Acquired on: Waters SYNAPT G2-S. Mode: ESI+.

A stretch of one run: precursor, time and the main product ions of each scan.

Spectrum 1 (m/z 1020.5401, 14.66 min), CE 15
strong (>30%): 120.0805 129.1027 824.4930 825.0007 847.3321 869.9327 872.2312 905.8860 919.4756 959.8154 981.4469 983.0168 992.7936 993.5880 999.0617 999.2515 1015.7607 1017.1689 1017.3979 1017.6106 1017.6406 1018.8228

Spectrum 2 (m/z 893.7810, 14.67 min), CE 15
strong (>30%): 86.0969 120.0807 129.1025 665.7020 699.3853 717.4315 717.9288 774.4711 824.4948 825.4965 828.5425 872.1752 873.5720 877.6700 878.8476 882.6621 883.1363 885.2892 890.4926 891.4630 891.5864 891.7102

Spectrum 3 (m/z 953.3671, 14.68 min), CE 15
strong (>30%): 953.3638
medium (5-30%): 84.0810 129.1026 824.4958 824.9995 891.0015 933.1682 934.1104 939.7563 939.9977 942.0016 942.3469 946.0931 950.4737 950.5250 950.6289 950.6650 951.0720

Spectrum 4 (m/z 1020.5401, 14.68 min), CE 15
strong (>30%): 84.0807 767.2547 824.4843 824.4999 916.9950 960.4823 962.4629 970.4923 987.3795 994.1556 997.5582 1003.3312 1010.4650 1012.1383 1013.2114 1014.8757 1017.2991 1017.8093 1017.9750 1018.2125 1018.2821 1018.3037

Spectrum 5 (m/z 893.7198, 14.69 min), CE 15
strong (>30%): 129.1023 717.4283 753.1454 787.6581 792.4525 801.8988 807.0677 815.7194 820.5427 821.9067 824.9937 841.3139 842.0948 863.0569 864.6888 880.5347 883.0803 887.6339 887.9889 890.3410 890.5236 893.7189

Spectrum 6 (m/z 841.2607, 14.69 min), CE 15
strong (>30%): 51.9748 86.0966 129.1026 699.0540 717.4358 756.1557 774.4741 812.6783 814.3697 824.4963 824.8356 824.9966 825.7707 827.6957 829.0297 830.5156 835.0665 837.3405 838.9030 839.3740 839.6785 841.2662

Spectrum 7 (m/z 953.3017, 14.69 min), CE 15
strong (>30%): 824.4910 907.4865 926.7026 940.0822 941.7718 942.2245 942.4037 950.7079 953.2902 953.3141
medium (5-30%): 120.0811 129.1010 824.9907 911.5357 916.2347 925.7535 931.4859 932.8824 940.7285 942.0159 949.7261 951.1680

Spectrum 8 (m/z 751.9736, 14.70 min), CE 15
strong (>30%): 84.0808 86.0965 128.1219 129.1024 146.0626 169.0971 549.9945 550.3320 564.0861 605.3478 620.3632 625.1528 631.4045 640.1603 669.1085 684.5743 692.4451 693.3831 701.4203 717.4315 717.9266 746.8665

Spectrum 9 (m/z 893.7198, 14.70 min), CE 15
strong (>30%): 84.0808 86.0964 104.0517 129.1031 717.9297 768.1978 819.2441 824.4954 824.9938 863.2767 864.7076 873.8597 879.7388 879.8329 881.6624 883.2226 884.0783 888.4136 890.5964 891.2240 892.0563 892.1571

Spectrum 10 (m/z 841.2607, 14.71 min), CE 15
strong (>30%): 84.0796 86.0976 120.0796 129.1040 187.1425 717.4324 717.9287 725.7302 737.4217 742.2729 768.1572 780.8483 792.7218 794.6505 801.9754 821.5706 824.4958 824.9922 830.9692 831.4349 833.6072 836.2068

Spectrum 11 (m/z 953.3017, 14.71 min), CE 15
strong (>30%): 824.4868 934.1967 937.7911 951.2258 953.2939
medium (5-30%): 129.1021 209.8084 717.4297 717.9351 771.2529 872.2065 940.6745 946.6512 948.4938 948.5638 948.7870 950.0100 950.4669 951.0126 951.0961 951.3162 951.4880

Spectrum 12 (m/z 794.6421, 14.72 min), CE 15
strong (>30%): 84.0799 86.0967 120.0809 129.1014 263.7829 550.3135 593.6810 666.0381 680.2468 699.0577 717.4255 736.1419 742.4016 744.5061 748.1152 759.7803 774.0596 774.0837 774.4669 786.3038 790.8170 790.9689

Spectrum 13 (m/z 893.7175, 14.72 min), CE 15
strong (>30%): 149.9635 720.4996 769.1824 793.6588 793.6957 794.0300 807.1946 814.2161 828.0320 829.3066 844.7921 851.6973 854.2548 864.2272 872.8746 874.2992 879.3666 884.2538 885.1114 891.0284 891.9805 893.7248

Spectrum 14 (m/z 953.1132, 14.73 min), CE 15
strong (>30%): 84.0806 129.1019 389.7755 717.9240 824.5089 886.5389 893.9934 895.6442 908.8202 913.8475 934.6379 938.6230 940.9526 946.6074 948.2838 949.2206 949.6880 949.8331 950.2421 951.0119 951.3673 951.4119

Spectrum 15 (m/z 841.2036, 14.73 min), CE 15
strong (>30%): 84.0806 129.1028 616.5826 631.4026 690.6323 700.0596 713.0098 717.4276 747.5204 766.9286 789.9214 793.3695 813.0992 815.3181 827.5707 827.9584 829.4327 830.1883 830.2063 836.5481 839.5828 839.6042

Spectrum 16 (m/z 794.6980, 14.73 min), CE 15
strong (>30%): 120.0794 129.1037 173.0936 217.1347 505.0278 549.9953 574.8624 696.0820 699.7374 717.4219 717.9336 730.8972 731.4976 741.1522 743.3286 749.6940 768.4487 769.2413 769.9110 772.5220 776.2808 779.2473

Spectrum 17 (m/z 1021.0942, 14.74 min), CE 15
strong (>30%): 732.2739 981.9410 1003.4907 1006.2907 1007.4799 1007.9448 1009.3180 1015.9340 1017.7968 1018.6629 1021.1086
medium (5-30%): 670.6616 774.4678 824.9924 921.4997 965.7519 981.9604 1003.5839 1007.3401 1013.6046 1015.6935 1019.2872

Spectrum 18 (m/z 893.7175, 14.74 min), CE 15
strong (>30%): 84.0810 129.1015 717.4320 717.9279 753.4930 772.3552 774.4673 830.6228 860.1271 869.0463 873.8371 880.3370 880.6959 881.5001 881.7181 883.2159 883.2720 888.1314 889.5076 889.7776 891.4105 891.7157

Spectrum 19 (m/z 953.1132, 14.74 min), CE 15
strong (>30%): 129.1006 573.3163 699.0601 717.4208 754.5013 824.4889 830.9871 839.4521 882.0707 921.7510 924.0588 932.7081 940.2444 940.9564 942.0262 942.1299 942.2108 946.5895 946.7672 948.3661 949.6552 950.5678

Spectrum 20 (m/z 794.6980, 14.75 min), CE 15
strong (>30%): 84.0810 86.0960 129.0657 129.1015 466.9518 556.0895 666.0488 666.6814 676.6418 678.7006 717.9160 718.4357 746.4184 753.2289 773.3178 774.6557 779.3222 787.0343 788.1195 788.6810 791.8886 792.5630

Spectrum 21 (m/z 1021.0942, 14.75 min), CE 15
strong (>30%): 437.9228 624.3661 762.6066 805.3636 806.2435 821.3466 825.0005 865.6883 885.4645 923.2137 939.2793 960.4651 981.8571 997.6697 1006.9760 1008.4111 1010.6045 1010.7471 1014.7250 1018.7919 1018.8752 1019.1682

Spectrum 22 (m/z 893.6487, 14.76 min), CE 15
strong (>30%): 749.4158 798.2119 803.1083 807.4853 812.8160 813.9857 824.9513 827.0189 831.9708 866.1337 866.5087 871.9144 881.7811
medium (5-30%): 757.8021 809.3067 815.7860 867.3862 879.3016 879.5804 890.9503 891.5526 891.6719

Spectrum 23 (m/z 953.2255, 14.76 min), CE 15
strong (>30%): 67.0584 129.1018 717.4203 724.8947 824.4954 882.2944 901.6259 901.8013 911.6757 913.8741 918.4054 922.0684 928.3453 932.8436 940.4367 940.6142 941.0250 948.1257 950.8242 951.0531 951.4026 951.4771

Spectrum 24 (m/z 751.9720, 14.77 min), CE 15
strong (>30%): 110.0738 129.1023 230.8552 372.2372 456.4836 516.6531 542.5055 582.8235 601.3246 624.2952 639.8171 668.0045 669.2487 681.3461 711.9308 717.9352 718.3306 718.4340 721.6015 726.3871 742.1981 749.6180

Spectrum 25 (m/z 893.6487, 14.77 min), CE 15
strong (>30%): 86.0948 316.6732 368.7223 665.3726 682.8318 688.9056 691.1490 717.4230 723.5522 750.9297 756.1171 825.4998 832.7582 852.4584 855.5759 857.0523 865.3741 878.4296 887.6372 890.2048 890.3130 891.5592

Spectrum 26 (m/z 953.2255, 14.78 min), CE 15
strong (>30%): 86.0952 129.1020 778.9037 783.1384 824.4894 834.3120 869.8006 907.6666 911.6816 925.4322 926.6979 931.0075 932.8547 935.6003 938.5179 939.0829 939.8834 947.8684 950.4442
medium (5-30%): 733.6764 824.7869 875.4747

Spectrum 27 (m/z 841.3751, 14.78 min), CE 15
strong (>30%): 129.1033 364.2238 415.9385 491.3132 549.3717 614.0240 682.1518 682.3766 699.0615 720.9022 727.5250 727.7202 749.4728 753.5579 771.3895 775.3032 790.4301 798.7270 804.1591 829.0367 830.2506 834.6463

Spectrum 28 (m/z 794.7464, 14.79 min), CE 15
strong (>30%): 70.0639 84.0430 129.1011 134.1404 193.0594 199.0914 241.0799 574.8606 587.2472 597.5777 631.3994 649.9113 670.3633 679.8381 683.0468 707.9933 717.9422 718.4206 720.3734 741.4019 752.5503 759.3570

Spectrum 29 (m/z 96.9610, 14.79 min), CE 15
strong (>30%): 58.9195 70.0095 87.8715
medium (5-30%): 66.0312

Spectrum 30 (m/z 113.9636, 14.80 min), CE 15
strong (>30%): 55.2370 57.6503

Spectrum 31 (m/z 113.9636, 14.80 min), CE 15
strong (>30%): 88.0736 91.9246

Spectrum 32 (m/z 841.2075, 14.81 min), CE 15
strong (>30%): 721.6440 750.4783 782.0398 799.0740 803.5666 815.4304 834.8622 835.2654 837.9833 839.0421
medium (5-30%): 71.9477 84.0805 101.0668 111.1193 577.0159 679.9899 688.7027 793.9975 817.4393 819.1345 833.1490 834.5707

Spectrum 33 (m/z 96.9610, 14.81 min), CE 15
strong (>30%): 63.8726 67.0085 91.1764

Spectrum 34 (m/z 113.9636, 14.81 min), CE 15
strong (>30%): 101.2649
medium (5-30%): 63.7889

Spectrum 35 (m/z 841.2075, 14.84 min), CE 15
strong (>30%): 84.0779 129.1017 169.1360 204.2170 228.1337 343.1896 495.2763 509.2892 530.2178 566.2528 587.3391 655.1881 672.3674 696.4911 699.7278 714.0728 718.7277 728.9015 741.4622 768.9611 783.7257 788.6610

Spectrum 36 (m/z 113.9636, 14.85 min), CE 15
strong (>30%): 72.9370

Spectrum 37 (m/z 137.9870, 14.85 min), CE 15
strong (>30%): 100.9575

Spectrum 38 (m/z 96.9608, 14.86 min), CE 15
strong (>30%): 50.9520 52.8980 76.0015 76.8876 78.0424 86.0796 89.0065

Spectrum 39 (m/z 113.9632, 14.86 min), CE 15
strong (>30%): 58.9221 88.6459 106.1045

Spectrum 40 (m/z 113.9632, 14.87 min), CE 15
strong (>30%): 69.6121

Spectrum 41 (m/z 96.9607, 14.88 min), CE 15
strong (>30%): 50.8548 51.3477 54.5201 74.6907 91.7349
medium (5-30%): 52.7248 54.4640 54.9406 67.7427 72.1442 81.1309 94.4654

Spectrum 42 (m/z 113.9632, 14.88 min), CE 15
strong (>30%): 92.3972
medium (5-30%): 51.6936
weak (<5%): 53.5949 63.5456 92.4363

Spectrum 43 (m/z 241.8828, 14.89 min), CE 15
strong (>30%): 56.9638 72.9381 100.8966 123.8686 130.0663 136.9286 144.9144 155.8587 156.8660 162.9694 172.8627 203.8228 204.1155

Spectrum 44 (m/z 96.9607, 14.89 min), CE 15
strong (>30%): 94.8644

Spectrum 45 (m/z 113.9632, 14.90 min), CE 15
strong (>30%): 103.3378

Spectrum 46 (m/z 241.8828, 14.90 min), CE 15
strong (>30%): 108.9308 140.8985 144.9168 158.9240 160.9906 173.8710 204.8316 210.0872
medium (5-30%): 139.8680 152.0621

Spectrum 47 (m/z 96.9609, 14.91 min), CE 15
strong (>30%): 58.3572 66.2074 68.0311
medium (5-30%): 61.8705 71.6498 90.8043

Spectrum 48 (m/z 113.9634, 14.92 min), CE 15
strong (>30%): 51.2706 60.8812 88.1652

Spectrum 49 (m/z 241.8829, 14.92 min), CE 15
strong (>30%): 146.0609
medium (5-30%): 113.9655 162.9359 163.9585 197.1319
weak (<5%): 96.9606 100.0809 118.9182 132.9024 140.8700 146.1107 153.8635 156.8697 160.8880 173.2198 177.2011 182.9878 202.8684 207.0896 214.2536 223.8753

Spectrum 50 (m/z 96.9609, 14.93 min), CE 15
strong (>30%): 53.1896
weak (<5%): 53.2195

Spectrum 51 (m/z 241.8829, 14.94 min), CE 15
strong (>30%): 93.0470 114.9584 140.8731 141.8652 155.8570 162.0163 172.9909 173.8679 174.8595 184.0873 184.9240
medium (5-30%): 172.8620 173.8567 173.8625

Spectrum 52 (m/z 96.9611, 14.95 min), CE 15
strong (>30%): 64.3689 70.7785 74.8192 87.0401 87.9560 89.2917 89.7090
medium (5-30%): 54.0969 57.7517 67.3298

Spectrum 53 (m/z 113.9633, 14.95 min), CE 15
strong (>30%): 52.8439 65.7679
medium (5-30%): 62.2164 83.1791

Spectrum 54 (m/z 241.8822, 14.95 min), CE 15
strong (>30%): 141.8835 173.0193 173.8648 213.8838 222.0446
medium (5-30%): 97.0188 101.9471 113.9644 140.8959 141.1698 155.8562 156.0073 156.8574 156.9584 165.0686 171.1497 172.9126 186.0664 201.9674 203.0398 217.0936 226.0768

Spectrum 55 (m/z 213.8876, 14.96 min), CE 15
strong (>30%): 72.9593 96.9610 101.9401 122.9524 130.9423 139.8614 155.8613 156.0568 187.0203
medium (5-30%): 112.9538 131.9345 172.8638

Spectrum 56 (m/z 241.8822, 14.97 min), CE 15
strong (>30%): 92.0498 97.9662 113.9667 123.8687 140.8726 141.8874 143.8585 153.8631 153.8882 154.1610 162.0665 172.8609 184.2375 184.9176 185.8613 195.8788 198.0750 207.0518
medium (5-30%): 128.9214 141.8731 167.8717 174.8432

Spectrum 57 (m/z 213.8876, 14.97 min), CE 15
strong (>30%): 72.9384 88.9322 116.9482 130.9590 131.9275 131.9345 133.9291 155.8579 157.0405 171.1497 173.0897

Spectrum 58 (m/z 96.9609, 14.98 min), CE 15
strong (>30%): 50.3169 61.9864 72.3798 76.1513 83.9743
medium (5-30%): 77.5196 89.4375 89.9037

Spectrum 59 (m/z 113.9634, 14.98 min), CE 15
strong (>30%): 56.3979

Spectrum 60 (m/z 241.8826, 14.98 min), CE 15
strong (>30%): 72.9381 108.0539 144.8653 155.8595 172.8638
medium (5-30%): 109.9685 116.9510 118.9206 139.8666 160.9776 169.7985 214.8294 230.7407

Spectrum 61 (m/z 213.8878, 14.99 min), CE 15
strong (>30%): 129.0099
medium (5-30%): 116.9330 156.8593
weak (<5%): 56.9750 66.9631 85.9442 96.9369 129.0559 148.9083 176.0827

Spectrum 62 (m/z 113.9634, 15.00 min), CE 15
strong (>30%): 113.0588 113.9638

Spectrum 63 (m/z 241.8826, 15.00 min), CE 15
strong (>30%): 126.9295 128.9213 139.8627 141.8680 155.8589 156.8598 156.8895 160.8817 172.8617 174.8610 184.8611 187.0752
medium (5-30%): 73.9292 139.8679 140.8724 143.9174 157.8870 165.8671 172.1132
